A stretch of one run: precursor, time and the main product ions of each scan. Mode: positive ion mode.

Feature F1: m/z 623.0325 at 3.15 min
- LARGE (>20%): 393.9676 455.9883 475.9933 477.9848 540.0055 558.0162 623.0308
- MEDIUM (5-20%): 269.9378 274.9313 287.9464 289.9410 311.9471 329.9572 331.9538 333.9440 351.9542 373.9569 391.9764 413.9756 415.9706 457.9843 478.9910 541.0037
- SMALL (<5%): 125.9894 290.9246 291.9301 309.9496 349.9679 395.9585 559.0164

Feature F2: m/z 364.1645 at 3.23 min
- LARGE (>20%): 215.0778 215.1043 216.1114 255.0953
- MEDIUM (5-20%): 103.0492 126.0493 127.0327 177.0901 178.0654 180.0646 182.0798 202.1310 206.1035 208.0549 210.0739 215.0515 217.1124 218.1074 227.1025 228.1039 229.1149 233.1666 234.1151 249.1346 252.1653 254.1062 256.1167 259.1283 264.2491 285.1540 303.1601 315.1058 318.1758 330.1271 334.1752 362.1674

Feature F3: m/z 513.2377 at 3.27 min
- LARGE (>20%): 268.1114
- MEDIUM (5-20%): 114.0515 114.0653 136.0618 143.0815 154.0839 155.0286 156.0235 165.0644 181.0907 209.1011 238.1197 246.1046 248.0938 250.1327 255.1016 255.1362 262.0464 264.1247 267.1559 268.0501 269.1195 270.1175 299.1297 301.1086 301.1371 313.1231 315.1409 318.0927 319.1229 328.1362 378.1817 382.1376 480.1736 510.2520 511.2812

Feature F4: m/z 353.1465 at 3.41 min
- LARGE (>20%): 187.0853 198.0997 205.0945 353.1507
- MEDIUM (5-20%): 103.0454 141.0611 150.0479 162.1234 175.0836 188.1150 189.0988 193.0797 198.0391 199.0419 199.1010 204.0914 215.0797 217.0931 218.0711 218.0968 220.1438 250.0881 251.1299 259.1055 288.1291 289.1134 294.1262 297.0759 297.1471 306.1251 308.0957 335.1185 335.1392 336.1487 351.1202 351.1999

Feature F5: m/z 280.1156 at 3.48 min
- LARGE (>20%): 103.0484 115.0335 120.0755 184.0768 202.0867
- MEDIUM (5-20%): 107.0320 110.0965 116.0432 120.0462 121.0589 121.0801 131.0447 131.0660 143.0648 148.0691 149.0198 151.0467 152.0774 156.0746 166.0836 174.0912 190.1531 194.1182 203.0608 203.0844 208.0945 208.1241 209.0925 212.0963 218.1062 222.0765 231.1145 233.1330 234.0964 250.1554 278.1567

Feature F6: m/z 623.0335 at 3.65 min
- LARGE (>20%): 393.9707 455.9875 477.9873 540.0078 558.0164 623.0322
- MEDIUM (5-20%): 125.9879 287.9463 289.9441 290.9266 331.9498 351.9606 353.9506 413.9775 415.9673 457.9820 475.9963 541.0068
- SMALL (<5%): 291.9418 373.9627 416.9571 478.9919 542.0067

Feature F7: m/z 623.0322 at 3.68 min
- LARGE (>20%): 475.9956 477.9900 540.0067 558.0156 623.0322
- MEDIUM (5-20%): 289.9426 331.9520 351.9560 353.9519 373.9654 393.9668 413.9755 415.9705 455.9861 457.9839 478.9871 541.0111
- SMALL (<5%): 290.9253 395.9656 559.0256

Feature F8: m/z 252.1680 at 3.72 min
- LARGE (>20%): 177.0860 196.1388 220.1416 221.1444
- MEDIUM (5-20%): 105.0656 150.1013 153.0906 164.0765 178.0916 191.1016
- SMALL (<5%): 120.0787 140.0769 165.0784 190.0522 190.0950 234.1544

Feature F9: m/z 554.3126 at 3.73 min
- LARGE (>20%): 124.0341 147.9958 253.1947 271.2060 393.2430 411.2487 412.2550 429.2640 536.2778
- MEDIUM (5-20%): 113.0499 126.0148 173.1380 185.1337 208.0586 209.1276 210.1253 212.1430 236.0573 237.1561 249.1560 269.1786 272.2087 277.1973 299.0626 335.2334 375.2377 394.2303 395.2311 395.2556 430.2428 482.2315 500.2292 500.3036 501.2234 518.2627 552.2081

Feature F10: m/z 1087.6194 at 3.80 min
- LARGE (>20%): 253.1895 271.2037 272.2056 518.2881 520.3091 572.3268 574.3354
- MEDIUM (5-20%): 236.0565 238.0731 266.1107 269.1979 395.2791 395.3050 462.2725 463.2613 463.2892 480.2770 481.2815 498.2776 500.2495 502.2952 503.2787 516.2925 519.2968 536.3037 537.3055 538.3025 538.3372 552.3199 554.3144 556.3355 570.3119 572.2348 573.2920 573.3463 575.3265

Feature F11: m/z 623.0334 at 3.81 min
- LARGE (>20%): 393.9712 475.9934 477.9900 540.0069 558.0192 623.0311
- MEDIUM (5-20%): 289.9430 331.9523 351.9586 413.9767 415.9734 455.9888 457.9823 541.0084
- SMALL (<5%): 269.9383 287.9484 291.9345 333.9488 373.9589 395.9690 478.9809 559.0248

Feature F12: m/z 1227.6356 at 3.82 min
- LARGE (>20%): 238.0716 502.2995 520.3073 538.3198 556.3292 574.3407 575.3403
- MEDIUM (5-20%): 301.2478 395.2912 503.3000 521.3096 539.3155 557.3322 558.3416 576.3348 699.3570
- SMALL (<5%): 239.0770 255.2101 266.0986 522.3147 540.3195 701.3552

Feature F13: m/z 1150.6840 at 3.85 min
- LARGE (>20%): 238.0722 502.2982 520.3087 538.3187 556.3298 574.3399 575.3437
- MEDIUM (5-20%): 395.2930 413.3047 503.3011 521.3128 539.3223 557.3337 576.3430
- SMALL (<5%): 301.2513

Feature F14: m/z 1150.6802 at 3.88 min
- LARGE (>20%): 238.0722 502.2988 520.3081 538.3210 556.3283 574.3403 575.3440
- MEDIUM (5-20%): 271.2042 301.2500 395.2917 413.3035 503.2979 521.3093 539.3258 557.3347 576.3397
- SMALL (<5%): 396.2980 540.3245

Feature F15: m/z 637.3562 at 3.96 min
- LARGE (>20%): 126.0177 213.1617 241.1939 250.1089 253.1895 255.2075 379.2976 504.3135 505.3152 512.3513 513.3512
- MEDIUM (5-20%): 109.0947 124.0352 133.0925 145.0943 147.1100 159.1144 173.1298 185.1308 191.1420 201.1606 211.1460 214.1701 227.1689 236.0563 248.0862 256.2129 269.1855 316.1534 380.3044 395.2907 494.3236 506.3147 520.3309 619.3533 635.3358

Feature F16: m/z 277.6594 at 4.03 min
- LARGE (>20%): 108.0062 126.0169
- MEDIUM (5-20%): 105.0607 107.0786 109.0949 119.0797 131.0813 133.0967 143.0810 145.0982 147.1117 155.0819 157.0995 158.0988 159.1138 169.0990 171.1142 173.1292 181.1010 183.1135 185.0928 185.1320 187.1094 187.1466 195.1117 197.1280 199.1436 209.1294 213.1592 215.1423 221.1317 223.1442 251.1768 252.1753 253.1935 269.1934

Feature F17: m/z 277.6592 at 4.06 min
- LARGE (>20%): 105.0661 126.0169 127.0186 145.0986 155.0816 253.1906
- MEDIUM (5-20%): 107.0797 108.0064 109.0978 121.0920 131.0831 133.1025 143.0819 147.1067 149.0889 157.0990 159.0807 159.1130 165.0680 169.1004 171.1142 173.0937 173.1146 173.1315 183.1095 185.1315 195.1133 199.1482 209.1302 211.1496 213.1633 225.1588 237.1582 251.1762 252.1783 254.1846

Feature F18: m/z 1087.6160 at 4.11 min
- LARGE (>20%): 253.1930 271.2036 518.2921 520.3074 536.3021 554.3150 556.3277 572.3234 574.3382
- MEDIUM (5-20%): 236.0566 238.0717 254.1963 266.1035 272.2067 462.2670 463.2694 480.2758 498.2864 500.2824 502.2979 503.2999 504.3122 519.2974 521.3115 537.3054 538.3154 539.3198 555.3163 557.3311 573.3294 575.3428
- SMALL (<5%): 522.3156

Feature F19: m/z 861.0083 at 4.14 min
- LARGE (>20%): 238.0717 502.2973 520.3071 538.3188 556.3284 557.3332 574.3400 575.3419
- MEDIUM (5-20%): 253.1929 255.2088 266.1037 271.2032 377.2816 395.2911 413.3029 503.3006 504.2996 521.3129 522.3110 539.3222 558.3306 576.3411
- SMALL (<5%): 301.2502 540.3190

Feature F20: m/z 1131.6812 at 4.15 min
- LARGE (>20%): 238.0700 255.2104 271.2041 502.2972 520.3086 538.3163 556.3292 557.3277 574.3366 575.3431
- MEDIUM (5-20%): 220.0624 253.1937 266.1053 273.2232 377.2694 395.2902 396.2949 413.2982 471.3074 503.3022 504.3075 521.3095 522.3179 539.3266 540.3332 549.4346 558.3325 576.3433
- SMALL (<5%): 239.0732 256.2114 272.2061 431.3127 505.2961 506.3201 523.3199 554.3087

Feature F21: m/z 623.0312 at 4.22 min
- LARGE (>20%): 393.9712 455.9874 475.9923 477.9889 540.0052 558.0170 623.0295
- MEDIUM (5-20%): 289.9388 331.9506 351.9599 353.9565 373.9638 395.9669 413.9736 415.9714 457.9855 478.9881 541.0103
- SMALL (<5%): 291.9366

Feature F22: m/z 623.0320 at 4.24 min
- LARGE (>20%): 393.9700 475.9943 477.9899 540.0048 558.0156 623.0328
- MEDIUM (5-20%): 289.9422 331.9545 351.9586 353.9572 395.9664 413.9753 415.9727 455.9846 457.9810 541.0108
- SMALL (<5%): 287.9464 290.9254 478.9820 559.0240

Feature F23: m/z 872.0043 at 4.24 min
- LARGE (>20%): 238.0713 255.2091 471.3075 472.3129 502.2972 520.3090 538.3174 556.3300 557.3343 574.3402 575.3396 596.3219 597.3271
- MEDIUM (5-20%): 220.0627 253.1905 266.1043 271.2023 273.2222 301.2490 377.2771 395.2908 413.3046 503.3010 504.2994 521.3110 539.3228 558.3348 576.3376 578.3140 598.3223
- SMALL (<5%): 473.3102 540.3212

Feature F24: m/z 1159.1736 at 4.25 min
- LARGE (>20%): 556.3314 574.3392 575.3436 596.3214
- MEDIUM (5-20%): 238.0714 471.3063 502.2992 520.3090 538.3202 539.3197 557.3344 576.3456 597.3259 919.6286 1022.6627 1023.6701 1044.6488
- SMALL (<5%): 558.3341 1045.6576 1147.6840

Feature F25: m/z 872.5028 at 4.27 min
- LARGE (>20%): 238.0722 255.2093 271.2029 471.3072 472.3105 502.2983 503.2995 520.3104 538.3195 556.3310 557.3296 574.3404 575.3448 596.3212 597.3257
- MEDIUM (5-20%): 253.1918 256.2120 266.1042 273.2205 301.2536 377.2810 395.2928 413.3051 502.2018 504.3042 521.3124 522.3121 539.3175 558.3317 576.3428 578.3043 595.4299 598.3295
- SMALL (<5%): 272.2086 396.2899 473.3161

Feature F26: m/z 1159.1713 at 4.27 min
- LARGE (>20%): 556.3293 574.3416 575.3420 596.3207
- MEDIUM (5-20%): 471.3035 502.3005 520.3120 538.3206 539.3209 557.3327 576.3414 597.3294 919.6252 1022.6665 1023.6682 1044.6405 1045.6462
- SMALL (<5%): 238.0717 521.3085 558.3293

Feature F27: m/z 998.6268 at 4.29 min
- LARGE (>20%): 238.0720 253.1912 255.2085 271.2026 377.2759 395.2942 502.2970 503.3009 520.3068 521.3149 538.3201 539.3298 556.3297 557.3325 574.3359
- MEDIUM (5-20%): 220.0618 248.0905 254.1934 256.2088 266.1050 272.2107 273.2129 396.2990 413.3051 414.3094 431.3076 504.3025 521.2432 522.2641 522.3003 540.3130 551.4400 557.2627 558.3342 575.3392 576.3531

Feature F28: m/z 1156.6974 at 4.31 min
- LARGE (>20%): 556.3304 574.3398 575.3448 596.3237
- MEDIUM (5-20%): 238.0706 471.3091 502.2964 520.3103 538.3207 557.3292 576.3430 577.3450 597.3239 919.6273 1022.6696 1023.6664 1044.6434
- SMALL (<5%): 539.3237 551.4399 558.3276 1045.6505 1147.6753

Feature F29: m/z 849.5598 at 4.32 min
- LARGE (>20%): 238.0699 255.2087 502.2967 520.3073 538.3215 551.4410 552.4416 556.3279 557.3360 574.3406
- MEDIUM (5-20%): 253.1917 266.1037 271.2018 377.2754 395.2887 413.2967 471.3012 503.3010 504.3073 520.2314 521.3125 522.3100 539.3144 540.3370 553.4538 558.3425 575.3459 576.3455
- SMALL (<5%): 273.2246

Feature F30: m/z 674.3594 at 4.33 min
- LARGE (>20%): 248.0882 253.1914 271.2031 377.2807 502.2950 503.3006 520.3079
- MEDIUM (5-20%): 126.0160 145.0958 171.1148 187.1435 197.1299 208.0628 209.1284 211.1443 213.1615 225.1616 238.0753 249.1630 250.1090 251.1726 252.1795 254.1994 255.1952 269.1912 272.2096 279.2108 295.2052 349.2880 359.2773 378.2872 394.1829 395.2930 420.2176 504.2987 521.3179

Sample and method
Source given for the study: animalia
MS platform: maXis
Preparation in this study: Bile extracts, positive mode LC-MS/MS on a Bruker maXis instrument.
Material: bile
Method: positive mode LC-MS/MS, maXis
Title: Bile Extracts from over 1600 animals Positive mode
